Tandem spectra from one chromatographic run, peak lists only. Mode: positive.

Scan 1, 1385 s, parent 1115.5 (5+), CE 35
(1352.8, 999),(1356.8, 361),(1368.5, 299),(1327.8, 261),(1365.5, 259),(1279.2, 224),(1081.7, 205),(1348.2, 195),(1097.3, 171),(1331.6, 170)

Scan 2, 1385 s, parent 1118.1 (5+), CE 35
(1356.4, 999),(1084.5, 397),(1372.4, 383),(1368.9, 370),(1352.1, 332),(1360.7, 306),(1278.9, 250),(1331.3, 235),(1334.6, 216),(1100.1, 212)

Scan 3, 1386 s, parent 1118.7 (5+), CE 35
(1356.5, 999),(1357.3, 669),(1084.6, 545),(1335.5, 522),(1360.9, 521),(1369.0, 502),(1372.6, 484),(1331.9, 358),(1352.1, 344),(1100.4, 317)

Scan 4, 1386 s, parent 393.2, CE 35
(145.1, 999),(375.0, 938),(356.9, 436),(127.1, 395),(374.3, 178),(149.0, 164),(144.4, 123),(339.2, 98),(150.1, 82),(231.0, 63)

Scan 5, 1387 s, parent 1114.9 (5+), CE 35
(1353.0, 999),(1352.2, 781),(1369.0, 635),(1081.3, 607),(1356.6, 436),(1365.0, 401),(1348.0, 377),(1331.8, 362),(1279.2, 354),(1327.3, 326)

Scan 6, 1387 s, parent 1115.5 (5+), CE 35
(1352.9, 999),(1365.1, 379),(1368.4, 320),(1348.3, 266),(1369.2, 249),(1328.1, 242),(1081.2, 218),(1356.5, 209),(1096.9, 203),(1279.4, 191)

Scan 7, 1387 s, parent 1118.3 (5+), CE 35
(1356.4, 999),(1357.0, 578),(1372.6, 564),(1360.6, 505),(1084.4, 435),(1331.7, 433),(1369.0, 427),(1335.4, 348),(1100.2, 324),(1279.1, 323)

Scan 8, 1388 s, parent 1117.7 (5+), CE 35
(1356.1, 999),(1372.2, 500),(1278.7, 334),(1105.2, 310),(1331.4, 283),(1084.1, 274),(1360.1, 249),(1368.7, 244),(1375.1, 241),(1100.1, 225)

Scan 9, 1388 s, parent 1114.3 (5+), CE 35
(1278.6, 999),(1352.1, 863),(1080.8, 527),(1367.9, 454),(1330.9, 414),(1356.0, 387),(1335.8, 356),(1339.1, 352),(1325.7, 324),(1364.4, 322)

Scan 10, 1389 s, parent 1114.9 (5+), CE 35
(1352.9, 999),(1352.3, 410),(1327.8, 406),(1365.1, 389),(1331.7, 360),(1357.1, 344),(1368.1, 268),(1081.7, 240),(1279.4, 229),(1086.2, 224)

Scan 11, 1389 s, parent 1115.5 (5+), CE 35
(1352.7, 999),(1081.3, 336),(1357.1, 300),(1368.5, 250),(1369.1, 232),(1279.4, 221),(1365.0, 217),(1327.8, 210),(1331.8, 207),(1097.2, 181)

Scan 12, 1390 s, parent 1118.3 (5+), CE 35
(1356.6, 999),(1084.7, 331),(1368.4, 300),(1331.9, 282),(1372.9, 267),(1279.1, 262),(1360.3, 249),(1336.1, 220),(1105.3, 218),(1352.5, 215)

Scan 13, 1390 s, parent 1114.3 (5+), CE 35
(1278.5, 999),(1331.4, 759),(1364.8, 740),(1367.9, 529),(1327.3, 467),(1313.1, 450),(1356.5, 436),(1335.3, 366),(1359.7, 359),(1344.9, 330)

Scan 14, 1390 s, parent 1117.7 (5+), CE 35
(1356.2, 999),(1372.2, 428),(1368.6, 400),(1105.2, 290),(1279.0, 268),(1334.4, 265),(1360.3, 255),(1335.5, 230),(1351.7, 210),(1331.2, 192)

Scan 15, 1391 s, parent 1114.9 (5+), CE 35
(1352.5, 999),(1353.2, 426),(1364.9, 420),(1357.2, 329),(1369.1, 309),(1081.1, 287),(1368.3, 276),(1348.1, 262),(1331.4, 239),(1081.9, 215)

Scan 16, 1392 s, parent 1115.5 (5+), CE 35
(1352.7, 999),(1369.0, 443),(1364.7, 312),(1328.1, 307),(1081.5, 303),(1331.7, 283),(1336.2, 248),(1278.8, 235),(1365.4, 217),(1357.2, 205)

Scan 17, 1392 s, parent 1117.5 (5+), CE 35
(1356.6, 999),(1372.6, 393),(1355.9, 327),(1331.4, 288),(1335.8, 273),(1368.6, 271),(1360.9, 232),(1084.6, 229),(1352.0, 228),(1105.3, 212)

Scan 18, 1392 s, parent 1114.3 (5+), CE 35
(1278.7, 999),(1352.1, 906),(1080.9, 696),(1331.5, 671),(1096.9, 637),(1368.1, 629),(1327.5, 543),(1364.4, 440),(1355.9, 390),(1347.7, 385)

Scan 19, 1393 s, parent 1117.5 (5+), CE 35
(1356.7, 999),(1084.3, 293),(1369.4, 238),(1361.0, 234),(1372.7, 231),(1335.6, 229),(1331.5, 205),(1279.1, 199),(1100.2, 192),(1105.3, 170)

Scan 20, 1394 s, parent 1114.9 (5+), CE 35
(1353.1, 999),(1368.7, 877),(1081.4, 637),(1352.5, 614),(1327.7, 573),(1365.3, 569),(1331.9, 560),(1361.1, 454),(1356.7, 444),(1351.8, 400)

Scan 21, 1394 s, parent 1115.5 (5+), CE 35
(1353.0, 999),(1352.2, 729),(1365.2, 599),(1081.5, 502),(1332.2, 405),(1357.2, 357),(1328.2, 344),(1368.5, 333),(1356.2, 292),(1347.9, 284)

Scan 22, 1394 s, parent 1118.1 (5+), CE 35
(1356.6, 999),(1084.4, 568),(1368.9, 442),(1352.0, 438),(1372.2, 372),(1331.6, 354),(1355.9, 349),(1360.4, 333),(1105.2, 315),(1328.1, 274)

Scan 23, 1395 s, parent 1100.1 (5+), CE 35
(1334.8, 999),(1313.9, 524),(1347.2, 491),(1310.0, 484),(1066.9, 425),(1261.1, 422),(1318.2, 395),(1330.5, 371),(1342.5, 349),(1350.4, 313)

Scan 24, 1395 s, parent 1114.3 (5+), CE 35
(1351.9, 999),(1278.5, 721),(1356.0, 552),(1327.2, 490),(1363.8, 484),(1368.1, 402),(1331.2, 401),(1330.2, 394),(1335.6, 384),(1080.9, 380)

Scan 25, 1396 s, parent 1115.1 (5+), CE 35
(1353.0, 999),(1352.0, 485),(1081.2, 294),(1368.5, 273),(1328.2, 269),(1364.8, 267),(1331.9, 263),(1356.7, 256),(1348.0, 225),(1365.7, 219)

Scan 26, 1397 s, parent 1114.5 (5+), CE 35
(1352.3, 999),(1368.4, 702),(1278.7, 634),(1080.8, 584),(1347.9, 525),(1356.2, 517),(1327.4, 502),(1351.6, 375),(1331.4, 363),(1364.0, 322)

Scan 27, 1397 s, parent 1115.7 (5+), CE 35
(1352.8, 999),(1369.1, 349),(1364.8, 340),(1356.4, 332),(1081.4, 326),(1328.1, 275),(1351.9, 244),(1331.9, 193),(1095.5, 192),(1365.7, 189)

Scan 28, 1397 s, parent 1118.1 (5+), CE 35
(1356.6, 999),(1372.5, 531),(1084.3, 505),(1368.5, 445),(1360.5, 438),(1335.9, 405),(1331.7, 372),(1334.4, 357),(1105.3, 346),(1352.5, 320)

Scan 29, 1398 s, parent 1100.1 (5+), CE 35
(1334.5, 999),(1346.7, 602),(1067.0, 543),(1338.8, 456),(1313.9, 434),(1261.8, 330),(1350.9, 308),(1261.0, 304),(1305.2, 280),(1078.0, 280)

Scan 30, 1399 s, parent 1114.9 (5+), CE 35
(1352.8, 999),(1368.6, 340),(1081.8, 237),(1331.2, 218),(1328.0, 209),(1320.5, 202),(1365.5, 202),(1356.3, 188),(1080.8, 187),(1357.2, 172)

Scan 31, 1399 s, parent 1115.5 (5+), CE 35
(1352.4, 999),(1353.1, 803),(1368.7, 674),(1356.6, 422),(1081.1, 386),(1328.0, 386),(1082.0, 362),(1279.1, 333),(1330.8, 321),(1365.3, 318)

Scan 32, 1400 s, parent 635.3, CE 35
(617.2, 999),(480.2, 59),(589.3, 55),(498.2, 50)

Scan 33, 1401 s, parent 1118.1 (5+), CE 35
(1356.5, 999),(1372.6, 625),(1331.7, 613),(1360.5, 444),(1084.0, 415),(1105.1, 360),(1368.4, 337),(1098.1, 245),(1084.8, 217),(1335.7, 216)

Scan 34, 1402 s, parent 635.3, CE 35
(617.2, 999),(618.3, 331),(480.3, 56),(498.1, 56),(589.3, 51)

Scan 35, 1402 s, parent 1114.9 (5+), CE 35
(1352.3, 999),(1081.1, 340),(1327.7, 329),(1368.7, 290),(1356.5, 262),(1364.7, 220),(1331.4, 215),(1278.7, 178),(1365.4, 168),(1367.8, 168)

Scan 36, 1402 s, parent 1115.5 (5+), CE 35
(1352.7, 999),(1365.0, 401),(1368.5, 268),(1356.6, 217),(1081.2, 212),(1278.9, 207),(1369.3, 206),(1330.8, 189),(1347.9, 170),(1332.4, 163)

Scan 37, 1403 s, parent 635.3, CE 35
(617.3, 999),(618.3, 455),(498.2, 60),(480.3, 53),(589.3, 46),(468.2, 34)

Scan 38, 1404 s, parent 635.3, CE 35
(617.2, 999),(618.3, 308),(589.3, 56),(480.2, 52),(498.2, 49)

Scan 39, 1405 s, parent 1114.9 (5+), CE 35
(1352.5, 999),(1081.1, 337),(1364.6, 328),(1348.1, 258),(1327.9, 257),(1278.8, 230),(1356.4, 229),(1097.0, 208),(1335.9, 196),(1368.3, 192)

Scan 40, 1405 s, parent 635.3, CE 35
(617.2, 999),(618.2, 671),(498.2, 69),(589.2, 59),(480.2, 54),(590.4, 44),(481.3, 32)

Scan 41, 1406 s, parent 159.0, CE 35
(97.0, 999),(114.9, 185),(117.0, 122),(118.0, 81),(129.0, 77),(100.9, 34)

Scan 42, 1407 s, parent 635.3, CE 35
(617.2, 999),(618.3, 256),(589.3, 74),(480.2, 47),(498.1, 45),(607.1, 33)

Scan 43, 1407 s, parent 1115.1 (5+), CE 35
(1352.5, 999),(1364.5, 361),(1327.7, 358),(1081.2, 319),(1279.2, 284),(1368.8, 235),(1365.3, 209),(1330.7, 192),(1331.8, 190),(1347.7, 167)

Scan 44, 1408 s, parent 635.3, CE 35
(618.2, 999),(617.2, 621),(590.4, 101),(589.2, 69),(480.2, 55),(607.2, 52),(608.2, 50),(498.2, 48),(481.2, 42),(472.2, 35)

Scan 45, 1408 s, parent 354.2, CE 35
(318.9, 999),(230.9, 351),(301.1, 198),(249.0, 146),(317.8, 54),(127.1, 48),(105.0, 34)

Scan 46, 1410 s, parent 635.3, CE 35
(617.2, 999),(618.3, 217),(589.3, 113),(607.2, 81),(590.3, 44),(472.2, 39),(480.2, 36),(498.2, 36)

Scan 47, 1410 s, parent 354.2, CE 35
(318.9, 999),(231.1, 283),(301.0, 270),(318.2, 187),(249.0, 131),(230.5, 112),(127.1, 51),(248.2, 40),(105.1, 31)

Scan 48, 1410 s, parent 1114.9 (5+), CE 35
(1352.5, 999),(1081.1, 433),(1365.0, 333),(1368.4, 314),(1323.9, 266),(1348.2, 243),(1327.9, 242),(1331.2, 239),(1357.0, 224),(1278.7, 215)

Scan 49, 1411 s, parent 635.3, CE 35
(618.3, 999),(617.4, 899),(590.3, 206),(589.4, 169),(608.2, 157),(607.2, 137),(472.2, 81),(473.2, 77),(498.2, 72),(481.3, 56)

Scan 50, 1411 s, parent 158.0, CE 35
(117.0, 999),(107.0, 270)

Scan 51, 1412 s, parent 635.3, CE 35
(617.2, 999),(618.3, 186),(589.3, 136),(607.2, 115),(472.2, 56),(590.3, 48),(498.2, 35),(454.2, 34),(480.1, 31)

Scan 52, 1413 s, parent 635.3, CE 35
(618.3, 999),(617.3, 981),(590.2, 280),(607.2, 250),(589.2, 237),(608.2, 181),(472.2, 126),(454.2, 87),(473.3, 75),(498.2, 69)

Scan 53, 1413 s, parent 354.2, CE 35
(318.9, 999),(231.1, 349),(301.0, 254),(318.2, 146),(249.0, 138),(230.3, 74),(248.4, 65),(127.1, 52),(105.0, 45)

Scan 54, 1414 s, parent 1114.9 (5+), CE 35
(1352.6, 999),(1368.5, 764),(1365.0, 525),(1081.1, 489),(1330.8, 351),(1331.7, 347),(1278.9, 343),(1323.7, 337),(1096.9, 329),(1327.9, 315)

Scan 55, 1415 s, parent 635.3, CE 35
(617.2, 999),(618.2, 167),(607.2, 145),(589.2, 140),(472.3, 69),(590.3, 61),(454.2, 39),(608.3, 39),(480.2, 31),(498.2, 31)

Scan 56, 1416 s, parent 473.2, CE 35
(225.2, 999),(207.2, 550),(455.3, 451),(454.5, 363),(437.3, 352),(167.2, 130),(224.6, 120),(149.2, 97),(463.9, 94),(426.9, 94)

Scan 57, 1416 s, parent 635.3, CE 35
(618.3, 999),(617.2, 804),(607.2, 283),(590.3, 277),(608.2, 249),(589.2, 223),(472.2, 157),(473.3, 97),(454.2, 84),(498.2, 72)

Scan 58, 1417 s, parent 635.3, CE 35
(617.2, 999),(618.3, 158),(589.3, 150),(607.2, 128),(472.3, 66),(590.3, 51),(480.2, 37),(454.2, 36),(608.3, 32)

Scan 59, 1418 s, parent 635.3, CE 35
(617.2, 999),(618.2, 382),(607.2, 270),(589.3, 235),(472.2, 150),(590.3, 114),(608.3, 104),(498.2, 71),(454.3, 61),(480.2, 55)

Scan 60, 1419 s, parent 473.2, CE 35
(225.2, 999),(454.6, 764),(455.4, 731),(207.1, 644),(437.1, 535),(224.6, 354),(463.3, 157),(249.2, 153),(427.0, 129),(149.1, 116)

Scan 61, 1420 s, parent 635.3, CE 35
(617.2, 999),(618.3, 198),(589.3, 146),(607.1, 113),(472.2, 63),(590.3, 52),(498.1, 42),(480.2, 39),(608.3, 39),(454.1, 34)

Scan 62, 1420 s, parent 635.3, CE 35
(617.2, 999),(618.2, 342),(607.2, 235),(589.3, 220),(472.1, 148),(590.3, 91),(608.2, 75),(498.2, 70),(454.2, 65),(480.2, 58)

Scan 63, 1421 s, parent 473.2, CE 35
(225.1, 999),(455.2, 905),(207.2, 886),(454.5, 561),(463.7, 326),(437.2, 315),(449.7, 198),(444.8, 189),(427.0, 183),(429.4, 170)

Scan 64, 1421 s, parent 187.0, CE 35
(146.0, 999),(115.0, 289),(125.0, 236),(143.1, 209),(97.1, 172),(163.9, 89),(129.0, 85),(169.1, 52)

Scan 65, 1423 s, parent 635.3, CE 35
(617.2, 999),(618.3, 194),(589.3, 144),(607.2, 134),(472.2, 77),(590.3, 54),(480.2, 51),(608.3, 41),(498.1, 40),(454.3, 36)

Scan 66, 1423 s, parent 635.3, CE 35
(617.3, 999),(618.2, 272),(607.2, 266),(589.2, 258),(472.1, 174),(590.3, 89),(608.3, 76),(498.2, 73),(454.2, 69),(480.2, 59)

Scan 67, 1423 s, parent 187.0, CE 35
(145.9, 999),(115.0, 294),(142.9, 241),(125.0, 238),(97.0, 184),(129.0, 102),(164.0, 100),(169.1, 91)

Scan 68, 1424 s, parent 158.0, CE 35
(117.0, 999),(107.0, 288)

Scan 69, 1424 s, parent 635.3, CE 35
(619.3, 999),(618.1, 250),(591.4, 230),(609.2, 211),(590.4, 108),(608.2, 93),(472.4, 69),(474.2, 69),(473.3, 59),(471.3, 43)

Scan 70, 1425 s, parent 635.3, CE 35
(617.2, 999),(618.2, 167),(589.2, 165),(607.2, 128),(472.2, 86),(590.4, 60),(454.1, 43),(608.2, 35),(498.2, 31),(480.1, 31)

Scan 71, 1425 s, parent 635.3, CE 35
(617.2, 999),(618.2, 492),(607.2, 327),(589.2, 319),(472.3, 198),(590.4, 174),(608.2, 162),(498.2, 86),(454.2, 80),(473.2, 69)

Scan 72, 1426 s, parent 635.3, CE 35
(619.3, 999),(591.3, 239),(609.2, 164),(618.4, 146),(590.7, 76),(474.2, 75),(473.2, 64),(608.4, 50),(500.2, 49),(472.1, 48)

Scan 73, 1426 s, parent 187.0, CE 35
(146.0, 999),(115.0, 288),(142.9, 240),(125.0, 238),(97.1, 164),(129.0, 91),(163.9, 90),(169.1, 54),(88.2, 32)

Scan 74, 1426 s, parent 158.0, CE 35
(117.0, 999),(107.0, 257)

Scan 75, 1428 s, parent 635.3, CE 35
(617.2, 999),(589.3, 186),(618.2, 180),(607.2, 158),(472.1, 90),(590.3, 70),(454.3, 44),(498.1, 42),(608.3, 38),(480.2, 37)

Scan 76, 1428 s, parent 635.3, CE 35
(617.3, 999),(618.2, 382),(607.2, 324),(589.2, 306),(472.2, 189),(590.3, 161),(608.2, 113),(454.2, 92),(498.2, 92),(470.1, 63)

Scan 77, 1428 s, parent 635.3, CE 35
(619.3, 999),(591.3, 307),(618.5, 300),(609.3, 264),(608.1, 116),(473.3, 90),(474.3, 86),(590.2, 78),(472.2, 66),(456.2, 58)

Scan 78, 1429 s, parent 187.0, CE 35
(145.9, 999),(115.0, 292),(125.0, 237),(143.0, 217),(97.0, 155),(129.0, 91),(164.0, 88),(169.0, 46)

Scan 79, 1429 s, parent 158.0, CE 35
(117.0, 999),(107.0, 263)

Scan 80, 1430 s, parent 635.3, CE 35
(617.2, 999),(589.3, 207),(618.2, 160),(607.2, 150),(590.3, 83),(472.2, 67),(608.3, 44),(498.1, 40),(470.2, 39),(454.3, 34)

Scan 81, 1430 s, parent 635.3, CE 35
(617.2, 999),(618.2, 388),(607.2, 341),(589.3, 330),(472.3, 221),(590.3, 155),(608.2, 125),(498.2, 84),(454.2, 84),(480.2, 66)

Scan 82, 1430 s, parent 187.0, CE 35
(145.9, 999),(115.0, 307),(125.0, 214),(143.0, 214),(97.1, 166),(129.0, 87),(163.9, 75),(169.1, 42)

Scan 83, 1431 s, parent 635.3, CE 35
(619.3, 999),(618.4, 366),(591.2, 331),(609.2, 223),(590.1, 124),(608.1, 123),(473.2, 99),(472.2, 86),(474.3, 78),(500.2, 49)

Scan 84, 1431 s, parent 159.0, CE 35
(97.0, 999),(115.0, 183),(118.0, 93),(117.0, 90),(129.0, 84),(100.9, 34)

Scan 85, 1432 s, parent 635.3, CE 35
(617.2, 999),(589.2, 199),(618.2, 178),(607.2, 160),(472.2, 84),(590.3, 74),(454.3, 48),(608.2, 45),(498.1, 35),(470.1, 34)

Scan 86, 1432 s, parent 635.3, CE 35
(617.2, 999),(618.2, 445),(589.3, 360),(607.2, 351),(472.2, 215),(590.3, 177),(608.3, 139),(454.2, 112),(498.1, 91),(473.3, 71)

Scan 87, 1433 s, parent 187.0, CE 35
(145.9, 999),(115.0, 298),(125.0, 238),(142.9, 226),(97.1, 164),(164.0, 89),(129.0, 89),(169.1, 40)

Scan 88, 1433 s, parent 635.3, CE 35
(619.2, 999),(618.2, 314),(591.3, 290),(609.3, 194),(590.4, 137),(608.4, 113),(473.2, 108),(474.2, 75),(472.2, 66),(455.3, 44)

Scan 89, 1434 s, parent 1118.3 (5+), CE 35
(1356.7, 999),(1372.7, 375),(1105.4, 330),(1084.3, 320),(1368.8, 245),(1355.8, 211),(1279.0, 191),(1369.4, 186),(1335.3, 185),(1331.4, 180)

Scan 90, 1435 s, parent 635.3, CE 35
(617.2, 999),(589.2, 192),(618.2, 182),(607.1, 150),(472.2, 85),(590.2, 80),(608.2, 49),(498.2, 42),(454.3, 41),(470.1, 40)

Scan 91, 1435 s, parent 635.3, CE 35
(617.2, 999),(618.2, 415),(589.3, 341),(607.2, 337),(472.3, 205),(590.3, 179),(608.2, 150),(454.3, 98),(498.2, 87),(473.2, 66)

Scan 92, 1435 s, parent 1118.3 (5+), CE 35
(1356.7, 999),(1372.6, 490),(1331.9, 488),(1084.2, 426),(1360.5, 366),(1368.3, 314),(1355.7, 297),(1369.3, 283),(1352.2, 269),(1105.6, 255)

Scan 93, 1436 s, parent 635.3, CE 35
(619.2, 999),(618.3, 308),(591.4, 299),(609.3, 230),(590.4, 160),(608.2, 115),(473.2, 103),(472.2, 89),(474.2, 76),(499.3, 51)

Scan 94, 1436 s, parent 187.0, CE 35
(145.9, 999),(115.0, 298),(125.0, 253),(142.9, 208),(97.0, 169),(129.0, 92),(164.0, 91),(169.1, 46)

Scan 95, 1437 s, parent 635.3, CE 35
(617.2, 999),(589.3, 215),(618.3, 201),(607.2, 178),(472.2, 95),(590.3, 69),(608.2, 52),(454.2, 51),(498.1, 47),(470.2, 40)

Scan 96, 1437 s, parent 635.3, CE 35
(617.3, 999),(618.2, 424),(607.2, 356),(589.3, 324),(472.2, 204),(590.3, 184),(608.2, 143),(454.3, 90),(498.2, 88),(473.3, 65)

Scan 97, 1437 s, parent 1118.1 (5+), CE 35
(1356.5, 999),(1372.5, 446),(1331.9, 397),(1352.1, 387),(1360.4, 359),(1368.9, 344),(1084.5, 297),(1105.2, 284),(1375.0, 262),(1367.9, 245)

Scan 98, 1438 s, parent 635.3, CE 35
(619.2, 999),(591.3, 370),(618.4, 282),(609.3, 232),(608.4, 104),(590.3, 97),(474.3, 89),(473.1, 86),(456.3, 71),(455.3, 60)

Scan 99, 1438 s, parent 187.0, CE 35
(145.9, 999),(115.0, 293),(125.1, 249),(142.9, 245),(97.0, 175),(129.0, 84),(163.9, 83),(169.2, 42)

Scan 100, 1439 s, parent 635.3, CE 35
(617.2, 999),(589.2, 220),(618.2, 183),(607.2, 175),(472.2, 105),(590.3, 84),(454.2, 50),(608.3, 47),(498.1, 43),(480.2, 42)

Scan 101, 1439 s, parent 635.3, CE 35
(617.3, 999),(618.2, 637),(607.2, 367),(589.3, 359),(590.3, 255),(472.2, 198),(608.2, 191),(454.3, 104),(498.2, 93),(473.3, 86)

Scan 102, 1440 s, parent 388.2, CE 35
(335.0, 999),(231.0, 667),(213.1, 248),(249.1, 245),(352.8, 217),(127.1, 137),(248.2, 118),(317.1, 108),(189.2, 68),(370.0, 43)

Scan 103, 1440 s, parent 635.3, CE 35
(619.3, 999),(618.2, 321),(591.4, 270),(609.2, 252),(608.1, 137),(590.5, 127),(474.2, 95),(473.2, 95),(472.1, 60),(455.2, 59)

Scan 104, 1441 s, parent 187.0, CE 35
(146.0, 999),(115.0, 299),(125.0, 252),(143.1, 231),(97.1, 182),(163.9, 90),(129.0, 86),(169.2, 61)

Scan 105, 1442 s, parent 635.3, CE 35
(617.2, 999),(589.3, 218),(618.3, 190),(607.2, 186),(472.2, 97),(590.3, 74),(608.3, 54),(498.2, 46),(454.2, 46),(480.2, 35)

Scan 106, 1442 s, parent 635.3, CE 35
(617.3, 999),(618.2, 370),(607.2, 351),(589.3, 322),(472.2, 196),(590.3, 166),(608.2, 139),(454.2, 95),(498.2, 88),(470.1, 61)

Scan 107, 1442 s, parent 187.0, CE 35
(145.9, 999),(115.0, 300),(125.0, 229),(142.9, 218),(97.1, 147),(128.9, 103),(164.0, 90),(169.2, 85),(109.1, 37)

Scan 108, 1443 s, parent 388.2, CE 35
(335.0, 999),(231.1, 575),(213.2, 228),(249.1, 217),(352.8, 197),(127.0, 117),(248.2, 115),(317.0, 91),(189.1, 83),(352.0, 57)

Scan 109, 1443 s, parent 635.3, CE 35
(619.2, 999),(591.3, 319),(618.4, 266),(609.3, 225),(590.5, 91),(474.2, 85),(608.3, 82),(473.2, 67),(482.2, 48),(472.3, 48)

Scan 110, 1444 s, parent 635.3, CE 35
(617.2, 999),(618.3, 223),(589.3, 194),(607.2, 151),(472.1, 93),(590.3, 61),(608.2, 50),(454.3, 49),(498.2, 36),(480.3, 32)

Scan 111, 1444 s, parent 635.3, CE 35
(617.3, 999),(618.3, 617),(607.2, 346),(589.2, 307),(590.3, 223),(472.3, 201),(608.3, 169),(454.3, 89),(473.3, 82),(498.2, 80)

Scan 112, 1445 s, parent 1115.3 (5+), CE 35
(1352.7, 999),(1081.3, 341),(1364.9, 291),(1368.3, 287),(1330.9, 223),(1327.8, 212),(1356.3, 176),(1279.3, 170),(1369.2, 152),(1332.0, 148)

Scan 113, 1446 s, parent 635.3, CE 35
(617.2, 999),(618.2, 185),(589.2, 181),(607.3, 129),(472.2, 85),(590.3, 63),(454.2, 41),(608.2, 36),(470.1, 32)

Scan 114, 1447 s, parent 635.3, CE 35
(617.2, 999),(618.2, 745),(589.3, 281),(607.2, 273),(590.3, 239),(472.2, 199),(608.3, 169),(454.1, 95),(498.2, 79),(473.2, 79)

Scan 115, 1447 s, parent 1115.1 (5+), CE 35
(1352.6, 999),(1364.5, 396),(1081.1, 353),(1368.5, 299),(1356.9, 286),(1328.0, 280),(1279.0, 257),(1330.5, 231),(1331.9, 227),(1348.5, 201)

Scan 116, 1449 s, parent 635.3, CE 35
(617.2, 999),(589.2, 167),(618.2, 165),(607.2, 123),(472.2, 86),(590.4, 55),(608.3, 40),(498.2, 36),(480.1, 33),(470.2, 32)

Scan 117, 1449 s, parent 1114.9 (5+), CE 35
(1352.4, 999),(1365.1, 611),(1368.5, 571),(1327.7, 460),(1081.0, 404),(1356.6, 331),(1331.9, 267),(1348.1, 258),(1351.8, 237),(1102.2, 226)

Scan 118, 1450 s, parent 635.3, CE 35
(618.2, 999),(617.3, 630),(590.2, 251),(607.1, 206),(608.3, 178),(589.3, 170),(472.2, 156),(473.3, 89),(454.2, 74),(455.2, 50)

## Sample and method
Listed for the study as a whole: Physcomitrium patens, blank sample
Instrument: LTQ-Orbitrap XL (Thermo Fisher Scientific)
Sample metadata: tissue: gametophore; treatment: control; organism: Physcomitrium patens; strain: Gransden
Study: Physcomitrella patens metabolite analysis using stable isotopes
